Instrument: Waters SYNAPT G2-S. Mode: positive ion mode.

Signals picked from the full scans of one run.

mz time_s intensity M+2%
608.394 453 4.0e2 -
1001.516 453 2.7e2 -
1007.833 453 1.5e2 -
171.153 453 4.0e2 -
1007.178 453 3.9e2 -
187.148 453 2.4e2 -
975.761 453 3.4e2 -
102.971 453 1.3e2 -
755.382 454 3.9e2 -
1000.513 454 2.8e2 -
159.063 454 2.4e2 -
853.200 454 2.0e2 -
153.082 454 4.1e2 -
1000.504 454 3.3e2 -
345.194 454 3.2e2 -
236.171 454 3.0e2 -
1006.839 454 2.9e2 -
561.220 454 2.7e2 -
128.957 454 2.6e2 -
740.477 454 3.6e2 -
769.139 454 2.1e2 -
1001.180 454 4.8e2 -
465.149 454 3.2e2 -
346.194 454 2.5e2 -
341.099 455 1.7e2 -
261.132 455 3.7e2 -
273.174 456 3.1e2 -
172.947 456 2.7e2 -
385.072 456 2.6e2 -
365.113 456 1.7e2 -
481.121 456 2.0e2 -
197.134 456 1.5e2 -
561.222 456 3.0e2 -
183.116 456 3.1e2 -
784.503 456 2.6e2 -
187.147 456 2.0e2 -
413.273 456 1.8e2 -
301.081 457 1.7e2 -
608.397 457 3.3e2 -
853.196 458 2.0e2 -
